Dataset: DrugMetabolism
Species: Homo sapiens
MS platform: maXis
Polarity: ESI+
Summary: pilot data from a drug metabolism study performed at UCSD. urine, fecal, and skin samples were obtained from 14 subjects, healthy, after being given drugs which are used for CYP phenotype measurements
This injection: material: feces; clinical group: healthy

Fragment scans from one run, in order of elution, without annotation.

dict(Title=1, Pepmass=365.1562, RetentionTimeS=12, msms={351.040: 93, 349.295: 61, 340.990: 79, 319.847: 100, 311.985: 82, 281.914: 71, 275.123: 75, 267.927: 64, 245.938: 71, 242.949: 71, 158.973: 61})

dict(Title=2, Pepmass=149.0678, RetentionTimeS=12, msms={146.028: 29, 128.014: 100, 110.005: 22, 105.961: 20, 105.029: 30, 82.008: 15})

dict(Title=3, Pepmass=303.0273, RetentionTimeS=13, msms={276.034: 10, 269.705: 12, 262.996: 11, 262.006: 22, 261.005: 48, 258.926: 19, 254.963: 9, 244.001: 18, 243.006: 20, 241.996: 12, 234.971: 17, 232.923: 22, 222.950: 10, 222.001: 13, 220.980: 43, 218.982: 100, 214.922: 14, 204.940: 10, 183.960: 14, 182.962: 14, 158.929: 13, 138.970: 8})

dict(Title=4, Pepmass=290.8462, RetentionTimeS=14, msms={288.928: 6, 281.077: 7, 275.141: 6, 274.130: 10, 273.970: 5, 273.130: 6, 272.112: 15, 271.134: 11, 267.060: 6, 255.110: 5, 249.046: 20, 245.959: 7, 233.069: 6, 224.070: 8, 216.043: 5, 206.883: 23, 198.031: 8, 178.072: 8, 124.912: 13, 123.927: 11, 122.921: 100, 121.076: 7})

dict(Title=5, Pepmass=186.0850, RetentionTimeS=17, msms={186.086: 100, 182.092: 8, 181.014: 6, 170.035: 5, 167.048: 5, 163.096: 8, 155.081: 6, 155.024: 7, 141.962: 6, 140.074: 7, 132.975: 6, 127.046: 7, 123.050: 4, 118.006: 10, 115.047: 5, 114.051: 7, 105.928: 5, 85.067: 6})

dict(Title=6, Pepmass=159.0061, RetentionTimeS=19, msms={159.006: 100, 141.061: 71, 141.014: 41, 130.050: 44, 123.074: 42, 122.016: 34, 116.975: 41, 115.054: 37, 101.051: 49, 95.008: 73, 88.926: 49, 85.018: 85})

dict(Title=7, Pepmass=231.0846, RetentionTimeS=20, msms={231.085: 100, 229.118: 27, 212.092: 35, 212.056: 22, 201.013: 29, 190.999: 23, 187.115: 22, 187.055: 22, 186.958: 32, 186.075: 25, 174.076: 25, 174.000: 23, 172.985: 25, 170.116: 32, 168.066: 22, 164.061: 22, 158.042: 36, 152.066: 21, 152.054: 20, 149.023: 21, 148.035: 23, 88.072: 29})

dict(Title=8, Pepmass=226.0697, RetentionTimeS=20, msms={226.071: 100, 217.053: 12, 208.095: 10, 197.042: 8, 188.998: 8, 187.085: 6, 184.100: 6, 183.923: 8, 183.108: 5, 182.091: 10, 169.099: 7, 151.080: 5, 145.041: 6, 141.092: 7, 140.036: 16, 133.095: 7, 131.029: 9, 116.072: 13, 97.042: 10, 96.040: 37, 87.039: 8, 85.024: 6})

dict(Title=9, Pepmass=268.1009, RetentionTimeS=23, msms={268.097: 73, 266.141: 6, 266.096: 5, 252.124: 9, 251.092: 6, 249.165: 6, 243.031: 7, 208.072: 8, 207.120: 7, 206.104: 5, 198.060: 15, 197.052: 36, 192.092: 7, 189.100: 6, 179.040: 13, 169.095: 5, 168.057: 10, 163.008: 8, 137.063: 17, 136.059: 100, 132.041: 6, 110.070: 6})

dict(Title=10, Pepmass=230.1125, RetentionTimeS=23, msms={230.112: 100, 228.141: 4, 217.067: 5, 212.103: 7, 211.076: 3, 206.080: 5, 203.142: 5, 200.127: 7, 200.101: 4, 198.071: 8, 197.922: 3, 196.057: 4, 184.096: 5, 183.116: 6, 183.082: 3, 177.008: 6, 175.085: 4, 156.056: 4, 144.062: 3, 102.037: 4, 100.047: 4, 84.038: 6})

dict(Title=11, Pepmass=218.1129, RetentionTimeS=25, msms={218.113: 100, 215.024: 6, 200.092: 10, 195.049: 8, 195.019: 6, 194.058: 5, 187.062: 6, 186.085: 6, 184.075: 6, 172.099: 9, 172.062: 5, 165.072: 5, 165.037: 8, 157.090: 8, 153.097: 7, 151.033: 6, 148.059: 6, 144.980: 7, 112.069: 5, 106.031: 6, 105.035: 10, 101.057: 6})

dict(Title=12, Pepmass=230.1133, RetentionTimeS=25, msms={230.111: 100, 228.037: 3, 213.005: 3, 212.113: 4, 212.051: 3, 211.070: 4, 200.093: 3, 194.087: 2, 187.083: 3, 184.111: 6, 183.074: 3, 182.093: 2, 176.969: 2, 166.101: 4, 147.111: 3, 147.055: 3, 144.986: 2, 144.073: 3, 141.064: 2, 131.066: 2, 113.032: 3, 90.051: 3})

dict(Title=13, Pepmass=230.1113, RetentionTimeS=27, msms={230.112: 100, 220.052: 3, 220.025: 2, 213.085: 2, 212.091: 2, 211.162: 2, 211.107: 3, 206.788: 3, 205.091: 3, 198.090: 2, 186.953: 2, 185.058: 2, 184.107: 4, 174.942: 2, 170.114: 2, 147.018: 2, 142.083: 3, 134.012: 2, 125.036: 3, 119.071: 2, 115.082: 2, 89.030: 2})

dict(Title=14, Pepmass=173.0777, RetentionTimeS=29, msms={173.074: 100, 167.954: 7, 155.056: 6, 150.010: 15, 143.997: 5, 132.004: 6, 130.961: 5, 114.088: 6, 84.955: 6})

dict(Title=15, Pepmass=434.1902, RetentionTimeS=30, msms={434.188: 100, 432.197: 5, 432.159: 6, 425.141: 5, 424.194: 5, 416.163: 15, 400.089: 5, 376.071: 10, 375.152: 5, 371.977: 6, 323.120: 6, 322.172: 6, 317.136: 10, 306.158: 8, 303.136: 5, 296.078: 5, 234.094: 5, 201.068: 13, 196.132: 5, 177.066: 7, 173.059: 6, 169.093: 5})

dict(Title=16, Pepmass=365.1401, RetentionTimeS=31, msms={365.135: 100, 363.155: 5, 363.124: 4, 355.071: 7, 347.122: 6, 346.143: 4, 312.982: 6, 304.867: 7, 297.149: 5, 278.049: 4, 267.093: 5, 266.908: 6, 262.976: 5, 251.106: 5, 243.100: 5, 240.012: 6, 226.085: 3, 197.079: 4, 196.048: 6, 174.129: 3, 161.022: 6, 160.102: 4})

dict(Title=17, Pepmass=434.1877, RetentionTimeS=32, msms={434.191: 100, 432.076: 7, 422.697: 8, 394.081: 6, 391.147: 6, 341.182: 6, 331.135: 7, 306.158: 6, 278.079: 7, 273.073: 7, 266.105: 6, 256.130: 7, 256.076: 6, 255.056: 9, 240.159: 6, 232.075: 6, 205.984: 6, 193.049: 8, 175.099: 7, 169.090: 10, 157.084: 6, 90.046: 7})

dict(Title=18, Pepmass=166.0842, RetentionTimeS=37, msms={166.085: 68, 152.038: 3, 143.993: 3, 134.021: 4, 121.084: 13, 121.060: 3, 120.078: 100, 84.954: 6})

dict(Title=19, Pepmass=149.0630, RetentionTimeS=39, msms={130.045: 32, 106.961: 32, 105.029: 100, 104.007: 51, 103.054: 47, 102.051: 39, 79.049: 47})

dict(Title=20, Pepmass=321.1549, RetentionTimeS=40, msms={321.151: 100, 319.139: 41, 319.074: 7, 305.127: 6, 305.031: 6, 303.134: 10, 302.026: 5, 299.846: 6, 299.815: 6, 288.092: 5, 284.947: 10, 275.042: 5, 243.094: 6, 237.070: 6, 233.018: 5, 174.137: 6, 172.950: 6, 142.092: 5, 123.075: 5, 83.039: 8})

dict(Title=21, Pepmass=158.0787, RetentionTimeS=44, msms={158.079: 100, 140.069: 8, 131.056: 8, 130.083: 7, 130.044: 9, 128.946: 10, 124.996: 23, 113.967: 7, 106.990: 24, 100.020: 9})

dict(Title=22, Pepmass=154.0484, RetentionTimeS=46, msms={154.048: 100, 148.024: 5, 134.942: 8, 131.970: 5})

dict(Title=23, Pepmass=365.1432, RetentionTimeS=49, msms={363.192: 100, 363.066: 59, 355.696: 59, 349.073: 41, 346.135: 85, 346.094: 46, 331.022: 49, 319.129: 54, 313.109: 39, 309.092: 59, 296.021: 46, 267.897: 56, 266.096: 41, 243.089: 61, 233.107: 73, 221.072: 54, 166.073: 56, 166.057: 73, 156.072: 46, 153.067: 73, 135.059: 59, 128.042: 63})

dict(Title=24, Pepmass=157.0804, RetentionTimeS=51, msms={157.082: 100, 146.960: 10, 142.981: 15, 140.040: 8, 135.948: 5, 133.964: 5, 128.939: 7, 124.991: 10, 115.964: 9, 114.967: 6, 106.983: 11, 97.029: 8})

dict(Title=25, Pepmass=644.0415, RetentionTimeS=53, msms={623.013: 45, 621.827: 57, 562.758: 37, 559.153: 45, 546.378: 45, 532.950: 43, 532.039: 67, 521.892: 37, 521.432: 31, 508.057: 43, 500.016: 39, 498.974: 49, 495.852: 39, 452.499: 45, 373.117: 35, 337.355: 65, 337.121: 100, 271.135: 47, 258.150: 43, 255.116: 31, 149.053: 35})

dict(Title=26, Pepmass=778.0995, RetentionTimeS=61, msms={775.284: 4, 756.947: 4, 743.057: 6, 739.350: 5, 714.854: 5, 683.572: 7, 678.392: 6, 660.951: 4, 653.979: 6, 645.017: 8, 644.028: 11, 576.121: 4, 529.974: 6, 528.945: 4, 452.050: 4, 340.023: 4, 308.144: 6, 252.023: 4, 236.875: 6, 158.088: 14, 158.021: 5, 157.080: 100})

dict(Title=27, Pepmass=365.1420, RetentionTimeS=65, msms={363.143: 30, 347.133: 65, 346.124: 100, 339.221: 44, 313.082: 52, 302.136: 48, 301.021: 33, 299.059: 54, 262.072: 43, 233.071: 33, 222.865: 41})

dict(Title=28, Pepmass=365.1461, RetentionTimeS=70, msms={363.215: 35, 363.122: 73, 363.090: 45, 347.161: 100, 346.901: 51, 321.105: 47, 317.116: 33, 304.971: 51, 279.115: 94, 278.112: 57, 272.078: 35, 263.045: 45, 243.101: 92, 185.093: 61})

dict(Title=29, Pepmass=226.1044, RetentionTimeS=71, msms={226.108: 100, 211.942: 6, 208.097: 8, 207.078: 7, 203.994: 4, 202.982: 9, 189.095: 4, 187.984: 6, 161.937: 5, 159.968: 7, 154.943: 5, 153.058: 5, 152.104: 6, 152.030: 4, 149.057: 11, 143.106: 4, 143.083: 4, 139.075: 4, 127.076: 6, 124.096: 5, 110.998: 4, 101.054: 6})

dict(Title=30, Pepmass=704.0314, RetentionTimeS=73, msms={701.218: 3, 645.016: 21, 644.957: 3, 644.009: 100, 641.499: 3, 641.019: 4, 619.289: 5, 609.764: 5, 595.095: 3, 588.055: 5, 581.978: 3, 549.507: 4, 546.947: 6, 545.948: 3, 528.842: 3, 502.130: 5, 469.677: 4, 459.865: 4, 450.445: 4, 365.140: 3, 227.125: 3, 112.038: 4})

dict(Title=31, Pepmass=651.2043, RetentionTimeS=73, msms={649.274: 5, 648.902: 7, 622.067: 6, 622.025: 10, 609.869: 7, 567.072: 8, 549.902: 6, 542.849: 9, 535.977: 10, 524.537: 6, 511.883: 8, 420.772: 7, 394.880: 8, 387.053: 6, 339.113: 8, 338.113: 16, 337.106: 100, 318.086: 7, 275.053: 7})

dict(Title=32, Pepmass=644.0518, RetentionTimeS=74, msms={641.281: 25, 628.218: 25, 626.280: 45, 626.188: 28, 622.020: 25, 613.738: 35, 602.025: 100, 591.126: 27, 578.458: 36, 562.919: 43, 554.008: 27, 551.260: 25, 541.918: 27, 539.965: 25, 523.035: 32, 522.957: 24, 520.241: 36, 491.934: 37, 452.077: 48, 382.960: 25, 381.037: 36, 244.131: 25})

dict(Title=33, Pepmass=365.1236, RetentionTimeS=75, msms={363.196: 53, 363.132: 75, 347.122: 59, 339.827: 63, 330.801: 59, 326.018: 84, 308.068: 75, 305.078: 69, 265.990: 94, 251.122: 75, 244.924: 100, 232.101: 88, 201.125: 59, 181.057: 53, 158.976: 66, 142.048: 66})

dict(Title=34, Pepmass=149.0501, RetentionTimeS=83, msms={147.000: 39, 125.035: 50, 123.011: 34, 122.016: 34, 105.031: 100, 102.966: 36})

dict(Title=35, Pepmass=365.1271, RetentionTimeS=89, msms={358.077: 38, 346.143: 38, 336.998: 29, 330.230: 40, 306.065: 59, 303.128: 34, 288.929: 41, 286.092: 43, 271.150: 31, 268.947: 31, 245.072: 40, 243.097: 100, 241.049: 45, 240.043: 40, 230.006: 36, 198.086: 47, 197.083: 34, 191.124: 36, 183.073: 36, 180.063: 29, 130.080: 40})

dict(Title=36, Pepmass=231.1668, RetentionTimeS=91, msms={231.163: 100, 212.077: 30, 192.049: 32, 185.184: 36, 184.131: 33, 178.984: 45, 143.998: 35, 86.092: 70})

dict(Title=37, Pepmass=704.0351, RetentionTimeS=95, msms={685.995: 5, 645.014: 29, 644.012: 100, 642.963: 4, 617.957: 4, 594.039: 6, 582.024: 4, 572.016: 6, 561.793: 4, 561.405: 3, 555.001: 6, 541.458: 4, 501.609: 4, 495.925: 4, 459.330: 5, 413.062: 4, 407.054: 6, 390.153: 3, 292.005: 3, 209.072: 7, 183.099: 10})

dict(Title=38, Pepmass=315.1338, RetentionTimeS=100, msms={304.951: 5, 302.981: 5, 295.026: 5, 291.902: 5, 271.869: 8, 270.087: 7, 269.136: 3, 253.091: 5, 245.920: 3, 213.847: 4, 208.101: 5, 162.014: 6, 150.956: 4, 150.061: 14, 149.057: 100, 149.020: 6, 106.033: 5, 105.029: 13})

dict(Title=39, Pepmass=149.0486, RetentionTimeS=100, msms={136.020: 73, 132.002: 100})

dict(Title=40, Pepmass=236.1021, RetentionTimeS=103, msms={236.105: 100, 219.092: 21, 218.089: 28, 207.998: 7, 200.030: 8, 195.905: 6, 193.120: 7, 176.046: 6, 167.908: 10, 163.030: 8, 156.957: 8, 127.033: 8, 115.035: 13})

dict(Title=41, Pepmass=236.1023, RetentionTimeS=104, msms={236.103: 100, 231.937: 13, 220.214: 5, 220.114: 6, 219.093: 7, 218.099: 32, 208.966: 8, 202.046: 10, 196.984: 7, 193.935: 5, 190.100: 8, 189.042: 8, 180.072: 6, 130.998: 8, 115.034: 8, 113.958: 7})

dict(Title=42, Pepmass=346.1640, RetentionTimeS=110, msms={346.166: 100, 344.058: 6, 331.186: 9, 327.192: 6, 326.078: 7, 317.105: 7, 316.969: 8, 313.071: 11, 311.187: 8, 309.979: 6, 304.957: 11, 286.142: 5, 285.269: 7, 285.134: 23, 276.037: 10, 272.083: 7, 259.148: 8, 243.020: 6, 226.058: 8, 218.088: 8, 164.076: 11, 163.066: 6})

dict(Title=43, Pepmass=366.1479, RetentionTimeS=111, msms={364.184: 56, 347.129: 50, 346.967: 48, 318.879: 50, 316.091: 100, 294.076: 65, 275.018: 58, 273.909: 33, 250.151: 50, 207.088: 37, 174.982: 69, 86.091: 60})

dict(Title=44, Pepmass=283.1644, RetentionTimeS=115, msms={283.165: 100, 281.148: 4, 281.114: 3, 274.004: 4, 266.119: 3, 265.178: 3, 263.055: 3, 262.006: 3, 250.054: 4, 243.024: 3, 231.931: 6, 225.133: 3, 184.982: 3, 183.114: 4, 180.067: 3, 176.101: 5, 175.075: 4, 148.996: 3, 140.058: 3, 132.078: 4, 121.048: 3, 101.102: 4})

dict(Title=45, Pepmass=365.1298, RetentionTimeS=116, msms={365.134: 100, 363.168: 13, 345.964: 4, 345.113: 5, 345.077: 6, 330.193: 4, 328.140: 5, 314.057: 6, 304.932: 5, 274.094: 4, 272.206: 7, 257.877: 4, 250.080: 4, 220.093: 6, 211.114: 5, 196.074: 6, 98.978: 8})

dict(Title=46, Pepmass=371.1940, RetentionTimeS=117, msms={371.196: 100, 369.204: 14, 357.085: 7, 354.152: 7, 348.995: 9, 348.121: 10, 339.997: 7, 331.082: 8, 317.099: 9, 290.001: 9, 284.091: 9, 284.030: 7, 277.155: 9, 264.915: 7, 256.952: 7, 246.116: 8, 231.070: 6, 227.115: 7, 209.094: 7, 194.078: 11, 181.098: 9, 144.075: 6})

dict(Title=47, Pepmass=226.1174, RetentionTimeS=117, msms={226.119: 100, 223.035: 5, 221.942: 5, 210.106: 6, 208.100: 13, 204.968: 7, 202.990: 8, 190.087: 8, 187.963: 5, 186.960: 16, 182.983: 6, 181.945: 5, 165.053: 9, 140.081: 13, 105.029: 6})

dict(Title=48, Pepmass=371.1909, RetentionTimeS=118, msms={371.194: 100, 353.956: 9, 353.186: 8, 351.170: 8, 350.140: 7, 350.004: 10, 345.128: 8, 340.992: 9, 318.060: 11, 307.717: 7, 290.940: 8, 271.145: 7, 247.091: 7, 245.148: 7, 245.002: 9, 238.119: 8, 222.076: 7, 208.097: 7, 200.068: 8, 178.047: 7, 130.045: 10, 127.043: 9})

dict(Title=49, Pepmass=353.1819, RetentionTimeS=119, msms={353.183: 100, 347.168: 4, 344.193: 4, 343.172: 5, 336.157: 4, 336.097: 5, 334.137: 5, 333.143: 4, 323.109: 4, 319.184: 6, 313.065: 9, 290.084: 6, 286.030: 6, 279.128: 4, 259.055: 4, 254.129: 5, 247.164: 5, 233.083: 6, 199.981: 4, 176.067: 4, 169.107: 4, 164.076: 5})

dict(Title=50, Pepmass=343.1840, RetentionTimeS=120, msms={343.188: 100, 340.667: 10, 331.224: 6, 327.708: 7, 327.094: 6, 324.178: 8, 324.127: 11, 300.905: 6, 290.135: 6, 284.090: 6, 262.130: 8, 254.887: 6, 249.102: 6, 231.033: 12, 213.083: 7, 183.115: 6, 182.115: 7, 163.073: 41, 162.124: 7, 130.109: 5, 127.045: 9, 100.074: 6})

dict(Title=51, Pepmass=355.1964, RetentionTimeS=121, msms={355.197: 100, 353.187: 17, 353.127: 10, 336.140: 6, 327.085: 8, 323.159: 7, 311.125: 8, 293.120: 6, 277.002: 9, 276.926: 6, 254.099: 9, 252.099: 7, 251.081: 8, 239.128: 7, 233.038: 11, 220.106: 6, 196.094: 5, 175.088: 6, 168.101: 6, 149.066: 6, 148.115: 9, 86.094: 8})

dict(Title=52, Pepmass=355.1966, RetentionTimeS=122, msms={355.198: 100, 353.270: 10, 353.197: 10, 353.153: 11, 340.015: 7, 337.187: 5, 336.092: 6, 324.115: 6, 317.136: 10, 313.050: 10, 289.054: 5, 285.111: 5, 276.135: 7, 266.100: 6, 262.100: 5, 255.140: 6, 226.034: 6, 202.132: 5, 199.086: 5, 192.068: 6, 180.055: 7, 84.076: 6})

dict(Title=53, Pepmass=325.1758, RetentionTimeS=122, msms={325.178: 100, 323.179: 16, 308.114: 8, 305.113: 10, 300.077: 9, 290.889: 8, 258.126: 7, 252.124: 8, 252.058: 10, 248.104: 9, 237.105: 10, 233.086: 8, 226.130: 19, 225.124: 24, 216.104: 7, 210.121: 9, 207.113: 9, 179.077: 8, 174.120: 13, 138.909: 11, 132.102: 7, 125.066: 8})

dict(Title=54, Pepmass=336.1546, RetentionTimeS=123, msms={334.156: 20, 334.093: 11, 320.139: 33, 319.761: 16, 318.145: 35, 318.078: 11, 316.116: 11, 306.130: 17, 300.137: 37, 287.115: 13, 276.137: 100, 270.129: 19, 262.139: 16, 259.143: 15, 258.128: 40, 246.129: 27, 245.854: 13, 245.169: 10, 210.128: 10, 210.072: 15, 200.149: 10, 170.067: 11})

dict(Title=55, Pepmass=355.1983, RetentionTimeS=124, msms={355.199: 100, 345.118: 9, 342.998: 8, 337.166: 8, 319.041: 9, 312.160: 8, 309.168: 9, 295.175: 31, 267.149: 12, 262.111: 8, 261.131: 8, 249.020: 9, 237.120: 9, 236.123: 21, 233.051: 9, 228.099: 8, 212.003: 9, 200.083: 14, 196.127: 8, 186.123: 8, 156.104: 11, 142.978: 8})

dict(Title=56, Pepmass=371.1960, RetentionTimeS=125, msms={371.193: 100, 369.206: 12, 360.164: 7, 353.145: 5, 348.853: 6, 336.162: 7, 330.023: 5, 328.736: 6, 308.737: 5, 288.093: 5, 285.164: 8, 282.130: 12, 271.075: 5, 270.082: 5, 268.118: 5, 265.048: 7, 249.105: 5, 247.903: 5, 236.099: 5, 228.159: 5, 192.066: 5, 136.041: 8})

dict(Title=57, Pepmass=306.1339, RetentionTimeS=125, msms={306.135: 100, 304.140: 5, 295.092: 4, 292.171: 3, 291.771: 4, 282.132: 3, 264.841: 4, 258.995: 4, 232.056: 5, 226.070: 6, 208.086: 4, 207.115: 4, 206.087: 15, 198.070: 5, 194.052: 4, 188.067: 15, 186.069: 3, 153.046: 4, 127.035: 4, 121.018: 6, 86.056: 4, 85.058: 7})

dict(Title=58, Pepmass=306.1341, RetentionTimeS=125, msms={306.133: 100, 304.130: 7, 301.163: 7, 286.034: 9, 285.113: 9, 281.166: 7, 278.120: 7, 273.131: 8, 272.127: 7, 267.080: 6, 266.148: 6, 265.073: 9, 264.019: 6, 262.103: 7, 261.930: 7, 238.120: 8, 208.098: 10, 206.081: 23, 190.091: 7, 188.067: 19, 162.052: 7, 122.020: 9})

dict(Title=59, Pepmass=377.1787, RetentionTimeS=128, msms={377.178: 100, 375.226: 6, 359.158: 5, 357.162: 4, 345.697: 6, 270.106: 4, 265.078: 4, 262.120: 4, 249.126: 6, 246.157: 5, 246.073: 4, 238.032: 4, 235.093: 3, 232.020: 6, 231.061: 4, 231.044: 4, 187.039: 5, 170.082: 4, 150.047: 6, 130.997: 4, 130.092: 4, 90.059: 4})

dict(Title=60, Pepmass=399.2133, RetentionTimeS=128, msms={399.211: 100, 397.295: 6, 397.210: 11, 383.189: 5, 362.142: 5, 351.129: 4, 338.113: 5, 337.097: 11, 337.063: 5, 302.120: 4, 294.145: 4, 279.048: 4, 269.148: 4, 268.057: 6, 267.095: 4, 221.024: 7, 214.096: 6, 200.106: 6, 196.106: 4, 193.037: 4, 176.061: 4, 166.088: 5})
